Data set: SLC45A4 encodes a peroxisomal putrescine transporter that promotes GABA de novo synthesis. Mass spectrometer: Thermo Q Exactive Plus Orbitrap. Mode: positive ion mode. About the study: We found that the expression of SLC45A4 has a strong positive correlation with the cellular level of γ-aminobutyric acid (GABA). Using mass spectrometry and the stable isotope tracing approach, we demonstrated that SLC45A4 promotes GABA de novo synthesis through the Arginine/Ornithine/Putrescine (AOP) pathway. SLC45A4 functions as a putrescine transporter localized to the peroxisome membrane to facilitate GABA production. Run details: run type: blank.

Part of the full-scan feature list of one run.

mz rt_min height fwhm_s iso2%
310.201 3.88 3.2e4 8 -
217.106 3.88 1.2e5 9 -
350.326 3.88 4.6e4 36 -
532.160 3.88 4.4e4 44 -
143.036 3.88 3.5e4 8 -
166.122 3.89 3.4e4 5 -
207.043 3.89 3.1e4 6 -
384.010 3.89 4.4e4 11 -
322.258 3.89 3.4e4 9 -
252.143 3.90 4.0e4 5 -
107.071 3.90 3.8e4 15 -
178.035 3.90 3.1e4 4 -
218.154 3.90 3.0e4 3 -
302.196 3.91 3.1e4 3 -
180.138 3.92 3.8e4 9 -
249.206 3.92 3.2e4 3 -
350.036 3.92 3.2e4 2 -
299.040 3.92 3.9e4 10 -
198.055 3.92 3.7e4 7 -
244.263 3.92 3.6e4 7 -
340.004 3.92 3.4e4 3 -
185.164 3.92 3.2e4 5 -
202.019 3.93 3.5e4 7 -
133.086 3.93 3.3e4 6 -
211.012 3.93 3.0e4 2 -
156.150 3.93 3.7e4 6 -
266.955 3.93 3.7e4 4 -
280.175 3.94 4.0e4 14 -
366.013 3.94 3.9e4 6 -
180.951 3.94 3.4e4 6 -
144.032 3.94 3.3e4 3 -
335.181 3.94 4.2e4 22 -
284.987 3.94 3.4e4 3 -
242.023 3.94 3.2e4 9 -
315.963 3.95 4.0e4 3 -
243.083 3.95 3.4e4 2 -
83.050 3.95 3.4e4 4 -
392.287 3.96 1.2e5 172 -
162.009 3.96 3.9e4 3 -
166.122 3.96 3.3e4 3 -
332.279 3.96 4.3e4 5 -
173.128 3.96 3.6e4 4 -
324.201 3.96 3.4e4 6 -
170.129 3.96 3.3e4 7 -
357.987 3.96 3.2e4 6 -
203.091 3.97 4.1e4 25 -
465.001 3.97 3.7e4 14 -
399.988 3.97 3.3e4 2 -
398.975 3.97 3.2e4 10 -
496.956 3.97 3.4e4 2 -
181.105 3.98 3.5e4 7 -
193.002 3.98 4.4e4 18 -
380.336 3.98 4.1e4 10 -
217.106 3.99 1.2e5 7 -
245.971 3.99 3.2e4 3 -
336.310 4.00 5.6e4 137 -
167.106 4.00 4.1e4 14 -
197.128 4.00 3.6e4 3 -
243.083 4.00 3.2e4 2 -
155.106 4.00 4.0e4 3 -
181.133 4.00 3.9e4 11 -
210.134 4.00 3.2e4 7 -
449.337 4.01 4.1e4 3 -
240.020 4.01 3.8e4 2 -
156.150 4.01 3.1e4 3 -
200.164 4.02 4.0e4 5 -
342.000 4.02 3.6e4 9 -
179.128 4.03 4.0e4 18 -
143.036 4.03 3.4e4 4 -
211.012 4.03 3.2e4 5 -
109.076 4.03 3.2e4 8 -
230.248 4.03 4.1e4 23 -
306.028 4.03 3.3e4 6 -
419.315 4.04 8.4e4 136 -
125.028 4.04 5.5e4 123 -
179.067 4.04 5.4e4 36 -
322.258 4.04 4.1e4 2 -
299.986 4.04 3.6e4 2 -
384.010 4.04 3.5e4 1 -
228.971 4.04 3.5e4 3 -
125.025 4.05 1.6e5 168 -
182.077 4.05 7.4e4 130 -
293.195 4.05 4.9e4 25 -
198.055 4.05 4.0e4 6 -
302.196 4.05 3.9e4 4 -
186.185 4.05 3.8e4 34 -
441.999 4.05 3.3e4 3 -
166.048 4.05 1.0e5 9 -
243.083 4.05 4.1e4 3 -
197.128 4.05 3.4e4 3 -
202.019 4.05 3.2e4 3 -
228.123 4.06 3.6e4 9 -
126.103 4.06 3.5e4 2 -
338.341 4.06 4.9e4 20 -
358.200 4.06 4.3e4 21 -
310.201 4.06 3.6e4 5 -
240.144 4.06 3.3e4 10 -
184.024 4.07 5.8e4 165 -
359.991 4.07 3.7e4 2 -
255.980 4.07 1.1e5 106 -
